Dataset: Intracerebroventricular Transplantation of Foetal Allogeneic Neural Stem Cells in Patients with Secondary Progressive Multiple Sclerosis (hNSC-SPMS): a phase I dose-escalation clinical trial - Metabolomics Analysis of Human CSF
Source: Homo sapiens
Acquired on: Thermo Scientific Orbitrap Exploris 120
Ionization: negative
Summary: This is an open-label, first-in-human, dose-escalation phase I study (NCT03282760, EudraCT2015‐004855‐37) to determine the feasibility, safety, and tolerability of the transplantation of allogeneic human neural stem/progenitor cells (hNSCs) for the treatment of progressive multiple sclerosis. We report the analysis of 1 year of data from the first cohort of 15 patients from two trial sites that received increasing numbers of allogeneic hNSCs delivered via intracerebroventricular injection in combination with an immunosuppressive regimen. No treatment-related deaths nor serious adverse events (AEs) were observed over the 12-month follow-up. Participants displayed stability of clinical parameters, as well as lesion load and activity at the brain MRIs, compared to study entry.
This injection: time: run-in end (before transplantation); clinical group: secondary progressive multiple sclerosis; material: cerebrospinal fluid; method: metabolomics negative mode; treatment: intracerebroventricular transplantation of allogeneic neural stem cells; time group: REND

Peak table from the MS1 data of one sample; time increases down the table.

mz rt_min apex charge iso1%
157.069 1.83 1.1e5 - -
239.023 1.83 7.0e4 - -
277.075 1.83 6.6e4 - -
285.134 1.84 8.3e5 1 12
230.140 1.84 7.4e5 - -
170.119 1.84 2.9e5 - -
369.174 1.84 1.8e5 - -
507.122 1.84 1.3e5 1 42
124.040 1.84 7.7e4 - -
228.041 1.84 7.6e5 - -
103.040 1.84 3.6e5 - -
91.022 1.84 1.7e5 - -
94.981 1.84 1.6e5 - -
211.061 1.84 1.5e5 - -
237.044 1.84 1.2e5 - -
136.863 1.84 6.8e4 - -
243.160 1.85 1.3e6 - -
162.056 1.85 8.5e5 - -
249.153 1.85 2.2e5 - -
225.008 1.85 3.6e5 - -
301.041 1.85 2.4e5 - -
300.043 1.85 2.4e5 - -
225.124 1.85 2.2e5 - -
175.080 1.85 1.7e5 - -
355.018 1.85 1.3e5 - -
321.068 1.85 1.3e5 - -
356.016 1.85 1.2e5 - -
242.074 1.85 1.1e5 - -
211.134 1.85 1.1e5 - -
93.001 1.85 9.3e4 - -
223.101 1.85 9.2e4 - -
201.113 1.86 2.4e5 - -
353.032 1.86 1.8e5 - -
267.160 1.86 1.1e5 - -
163.076 1.86 9.6e4 - -
155.083 1.86 8.0e4 - -
303.181 1.86 7.0e4 - -
185.118 1.86 9.4e5 1 8
175.062 1.86 6.4e5 - -
201.150 1.86 3.2e5 1 15
357.156 1.86 1.0e5 - -
449.150 1.86 1.0e5 - -
241.108 1.86 9.6e4 - -
377.076 1.86 8.9e4 - -
447.134 1.87 1.1e6 1 19
302.073 1.87 3.0e5 - -
87.009 1.87 1.7e5 - -
377.022 1.87 1.6e5 - -
136.863 1.87 1.5e5 - -
297.134 1.87 1.3e5 - -
300.048 1.87 1.3e5 - -
381.047 1.87 9.4e4 - -
355.029 1.87 8.8e4 - -
177.095 1.87 7.6e4 - -
257.103 1.87 7.0e4 - -
221.067 1.87 8.2e5 - -
321.081 1.87 3.1e5 - -
182.035 1.87 2.6e5 - -
153.056 1.87 1.6e5 - -
445.138 1.87 9.3e4 - -
317.161 1.87 8.1e4 - -
291.145 1.87 7.3e4 - -
245.093 1.87 6.5e4 - -
286.083 1.87 4.1e5 1 20
149.010 1.87 3.6e5 - -
310.164 1.87 2.2e5 - -
339.003 1.87 2.1e5 - -
482.261 1.87 2.1e5 - -
278.051 1.87 1.6e5 - -
183.033 1.87 1.3e5 - -
257.176 1.87 9.2e4 - -
367.032 1.87 8.7e4 - -
189.067 1.87 6.9e4 - -
300.098 1.88 8.6e5 1 24
121.030 1.88 6.6e5 - -
207.106 1.88 6.3e5 - -
443.142 1.88 5.6e5 - -
324.179 1.88 2.0e5 - -
267.073 1.88 1.6e5 - -
281.088 1.88 1.4e5 - -
264.158 1.88 1.3e5 - -
338.060 1.88 1.3e5 - -
223.020 1.88 1.2e5 - -
255.160 1.88 1.2e5 - -
141.092 1.88 1.2e5 - -
327.164 1.88 1.0e5 - -
237.117 1.88 9.8e4 - -
381.102 1.88 7.7e4 - -
259.155 1.88 7.5e4 - -
225.008 1.88 8.9e5 - -
129.092 1.88 8.4e5 1 9
297.075 1.88 6.9e5 - -
262.098 1.88 4.2e5 - -
276.054 1.88 3.7e5 - -
322.119 1.88 1.9e5 - -
185.100 1.88 1.2e5 - -
227.004 1.88 9.0e4 - -
465.162 1.88 7.6e4 - -
314.083 1.88 7.3e4 - -
227.165 1.88 6.7e4 - -
253.144 1.89 3.2e5 - -
225.150 1.89 3.1e5 - -
91.022 1.89 2.2e5 - -
209.155 1.89 1.3e5 - -
143.071 1.89 1.1e5 - -
587.307 1.89 1.0e5 - -
421.208 1.89 7.3e4 - -
276.058 1.89 2.8e5 - -
162.020 1.89 2.2e5 - -
320.190 1.89 2.0e5 - -
270.054 1.89 7.6e4 - -
243.160 1.90 3.2e5 - -
199.134 1.90 3.0e5 - -
194.906 1.90 1.3e5 - -
233.046 1.90 1.2e5 - -
222.070 1.90 7.2e4 - -
136.017 1.90 2.4e5 - -
267.124 1.90 1.0e5 - -
103.957 1.90 8.0e4 - -
228.991 1.90 6.5e4 - -
218.082 1.91 3.4e5 - -
142.020 1.91 2.5e5 - -
102.957 1.91 1.7e5 - -
341.179 1.91 8.9e4 - -
118.970 1.91 7.3e4 - -
162.104 1.91 6.8e4 - -
182.989 1.91 7.3e5 - -
135.045 1.91 3.4e5 - -
286.202 1.91 1.5e5 - -
283.137 1.91 1.0e5 - -
127.001 1.92 1.5e6 - -
279.013 1.92 1.3e6 - -
301.006 1.92 1.1e6 - -
305.031 1.92 9.3e5 - -
112.986 1.92 9.1e5 - -
301.060 1.92 8.9e5 - -
126.965 1.92 5.9e5 - -
278.015 1.92 4.2e5 - -
323.042 1.92 2.9e5 - -
289.041 1.92 2.0e5 - -
375.024 1.92 2.0e5 - -
298.047 1.92 1.4e5 - -
357.014 1.92 1.2e5 - -
306.197 1.92 6.9e4 - -
147.019 1.92 6.7e4 - -
288.044 1.92 2.8e5 - -
329.197 1.92 2.0e5 - -
116.972 1.92 1.7e5 - -
160.038 1.92 1.1e5 - -
359.187 1.92 1.1e5 - -
251.129 1.92 8.4e4 - -
212.046 1.92 4.5e5 - -
74.991 1.92 3.2e5 - -
521.137 1.92 2.9e5 - -
235.119 1.92 2.3e5 - -
169.034 1.92 1.7e5 - -
167.020 1.92 1.6e5 - -
150.009 1.93 1.5e6 - -
307.159 1.93 1.2e6 - -
353.014 1.93 6.3e5 1 22
314.078 1.93 5.4e5 - -
91.022 1.93 5.0e5 - -
309.138 1.93 3.5e5 - -
156.991 1.93 2.5e5 - -
300.030 1.93 2.3e5 - -
309.153 1.93 1.5e5 - -
215.033 1.93 1.2e5 - -
163.942 1.93 8.5e4 - -
99.045 1.93 8.3e4 - -
803.197 1.93 7.7e4 - -
84.991 1.93 6.9e4 - -
297.075 1.93 1.2e6 - -
262.098 1.93 8.6e5 1 21
461.116 1.93 7.3e5 - -
237.062 1.93 5.6e5 - -
80.917 1.93 5.0e5 - -
136.863 1.93 2.8e5 - -
345.050 1.93 2.0e5 - -
193.087 1.93 1.3e5 - -
355.112 1.93 1.3e5 - -
209.004 1.93 1.1e5 - -
208.109 1.93 1.1e5 - -
273.075 1.93 1.1e5 - -
238.102 1.93 1.0e5 - -
359.065 1.94 5.0e5 1 16
227.041 1.94 4.4e5 - -
601.323 1.94 3.3e5 - -
467.123 1.94 2.9e5 - -
177.041 1.94 2.0e5 - -
169.087 1.94 1.9e5 - -
303.003 1.94 1.5e5 - -
74.990 1.94 1.5e5 - -
167.836 1.94 1.5e5 - -
358.994 1.94 1.4e5 - -
315.145 1.94 1.4e5 - -
227.202 1.94 1.3e5 - -
375.166 1.94 1.2e5 - -
317.037 1.94 1.1e5 - -
279.013 1.94 1.0e6 - -
300.026 1.94 9.9e5 - -
301.006 1.94 8.9e5 - -
291.016 1.94 8.5e5 - -
181.036 1.94 8.5e5 - -
301.060 1.94 7.9e5 - -
301.023 1.94 7.0e5 - -
226.007 1.94 6.9e5 - -
227.022 1.94 4.3e5 - -
227.004 1.94 4.3e5 - -
144.045 1.94 3.6e5 - -
259.083 1.94 3.0e5 - -
319.104 1.94 2.9e5 - -
302.005 1.94 2.1e5 - -
295.086 1.94 1.8e5 - -
373.045 1.94 1.6e5 - -
160.936 1.94 1.3e5 - -
641.090 1.94 1.1e5 - -
302.023 1.94 1.1e5 - -
335.021 1.94 1.1e5 - -
316.727 1.94 8.0e4 - -
111.045 1.94 7.7e4 - -
389.076 1.94 7.3e4 - -
325.202 1.94 7.1e4 - -
222.125 1.95 1.4e6 - -
143.108 1.95 9.8e5 - -
222.121 1.95 7.7e5 - -
522.138 1.95 1.3e5 - -
271.155 1.95 1.1e5 - -
168.030 1.95 5.2e5 - -
182.989 1.95 1.5e5 - -
238.098 1.95 1.3e5 - -
177.968 1.95 8.9e4 - -
401.218 1.95 6.7e4 - -
207.106 1.96 7.0e5 - -
463.113 1.96 1.6e5 - -
323.169 1.96 1.2e5 - -
379.156 1.96 3.5e5 - -
235.065 1.96 2.5e5 - -
256.192 1.96 2.1e5 - -
155.071 1.96 1.6e5 - -
261.080 1.96 8.6e4 - -
183.012 1.96 7.4e4 - -
279.164 1.96 1.4e6 1 15
150.989 1.96 5.4e5 - -
136.863 1.96 4.5e5 - -
226.987 1.96 4.4e5 - -
138.020 1.96 4.4e5 - -
393.172 1.96 3.8e5 1 22
421.223 1.96 2.9e5 - -
283.104 1.96 2.7e5 - -
369.127 1.96 2.7e5 - -
288.044 1.96 2.5e5 - -
303.057 1.96 2.4e5 - -
329.233 1.96 1.8e5 - -
396.146 1.96 9.2e4 - -
395.151 1.96 8.9e4 - -
371.124 1.96 8.5e4 - -
407.208 1.96 8.3e4 - -
461.159 1.96 7.8e4 - -
351.161 1.96 7.2e4 - -
299.026 1.97 1.3e6 - -
237.098 1.97 1.0e6 - -
149.010 1.97 4.5e5 - -
226.065 1.97 3.4e5 - -
227.059 1.97 2.9e5 - -
300.026 1.97 2.3e5 - -
313.114 1.97 1.9e5 - -
171.832 1.97 1.2e5 - -
212.129 1.97 1.1e5 - -
241.145 1.97 7.3e4 - -
343.267 1.97 6.6e4 - -
221.801 1.97 1.5e6 - -
161.100 1.97 1.1e6 - -
225.796 1.97 9.9e5 - -
305.216 1.97 9.0e5 1 17
207.106 1.97 7.3e5 - -
214.833 1.97 3.1e5 - -
312.731 1.97 2.7e5 - -
253.093 1.97 2.5e5 - -
314.729 1.97 2.2e5 - -
216.830 1.97 1.2e5 - -
445.296 1.97 7.7e4 - -
223.118 1.98 5.1e5 - -
253.075 1.98 2.2e5 - -
223.020 1.98 1.3e5 - -
277.181 1.98 7.5e4 - -
162.100 1.98 7.0e4 - -
149.945 1.98 2.0e5 - -
156.067 1.98 1.3e5 - -
147.947 1.99 5.5e5 - -
257.176 1.99 3.7e5 - -
167.837 1.99 2.8e5 - -
179.056 1.99 2.0e5 - -
190.051 1.99 8.8e4 - -
143.071 1.99 8.1e4 - -
397.227 1.99 9.6e5 - -
199.134 1.99 5.7e5 1 12
421.227 1.99 3.7e5 - -
407.187 1.99 3.4e5 - -
462.116 1.99 2.6e5 - -
383.143 1.99 2.6e5 - -
91.022 1.99 2.1e5 - -
269.889 1.99 1.4e5 - -
443.065 1.99 1.4e5 - -
410.162 1.99 1.3e5 - -
162.104 1.99 9.8e4 - -
385.140 1.99 9.6e4 - -
409.167 1.99 9.3e4 - -
573.329 1.99 6.7e4 - -
149.061 2.00 1.4e6 1 11
150.002 2.00 6.1e5 - -
323.190 2.00 5.0e5 - -
158.910 2.00 9.7e4 - -
333.207 2.00 8.1e4 - -
441.253 2.00 4.8e5 - -
212.835 2.00 3.3e5 - -
227.794 2.00 2.5e5 - -
415.234 2.00 1.8e5 - -
310.733 2.00 1.6e5 - -
236.879 2.00 1.4e5 - -
253.145 2.00 7.7e4 - -
318.036 2.01 1.4e6 - -
355.011 2.01 1.3e6 - -
319.034 2.01 9.9e5 - -
161.046 2.01 7.1e5 - -
261.098 2.01 7.0e5 - -
378.057 2.01 6.8e5 - -
178.077 2.01 6.6e5 - -
275.114 2.01 6.1e5 - -
380.033 2.01 5.5e5 - -
379.055 2.01 5.4e5 - -
364.041 2.01 5.2e5 - -
354.012 2.01 4.4e5 - -
365.039 2.01 3.7e5 - -
125.900 2.01 3.2e5 - -
321.120 2.01 2.9e5 - -
399.040 2.01 2.7e5 - -
485.279 2.01 2.3e5 - -
805.381 2.01 1.5e5 - -
172.958 2.01 1.3e5 - -
357.008 2.01 1.1e5 - -
367.029 2.01 1.1e5 - -
805.715 2.01 1.0e5 - -
211.134 2.01 1.0e5 - -
819.719 2.01 9.7e4 3 88
105.955 2.01 8.6e4 - -
371.084 2.01 7.8e4 - -
403.197 2.01 3.1e5 - -
409.236 2.01 2.9e5 1 26
302.005 2.01 2.9e5 - -
336.982 2.01 2.2e5 - -
303.002 2.01 2.1e5 - -
241.108 2.01 1.4e5 - -
722.687 2.01 1.3e5 - -
389.182 2.01 9.9e4 - -
269.176 2.01 8.8e4 - -
179.986 2.01 1.2e6 - -
343.213 2.01 1.2e6 1 24
708.349 2.01 7.9e5 3 155
367.215 2.01 5.4e5 - -
366.222 2.01 5.2e5 - -
323.034 2.01 3.6e5 - -
181.983 2.01 3.3e5 - -
445.296 2.01 3.0e5 - -
169.087 2.01 2.7e5 - -
313.042 2.01 2.1e5 - -
397.159 2.01 2.0e5 - -
103.957 2.01 1.9e5 - -
291.160 2.01 1.9e5 - -
238.877 2.01 1.4e5 - -
358.993 2.01 1.4e5 - -
221.155 2.01 1.1e5 - -
114.936 2.01 1.0e5 - -
303.181 2.01 8.6e4 - -
318.229 2.02 7.7e5 - -
226.181 2.02 6.1e5 - -
307.195 2.02 5.1e5 1 21
294.184 2.02 3.8e5 - -
272.187 2.02 3.3e5 - -
421.203 2.02 2.1e5 - -
125.899 2.02 2.0e5 - -
171.139 2.02 1.1e5 - -
479.118 2.02 9.2e4 - -
104.954 2.02 6.6e4 - -
337.206 2.02 1.2e6 - -
300.026 2.02 7.3e5 1 10
237.044 2.02 5.1e5 - -
335.117 2.02 3.5e5 - -
329.288 2.02 3.5e5 1 22
152.035 2.02 3.4e5 - -
449.043 2.02 9.1e4 - -
335.135 2.03 3.9e5 - -
226.025 2.03 3.1e5 - -
285.171 2.03 2.6e5 - -
259.119 2.03 2.6e5 - -
167.020 2.03 2.0e5 - -
291.031 2.03 1.7e5 - -
303.057 2.03 1.7e5 - -
302.059 2.03 1.6e5 - -
435.252 2.03 1.6e5 - -
165.056 2.03 7.8e4 - -
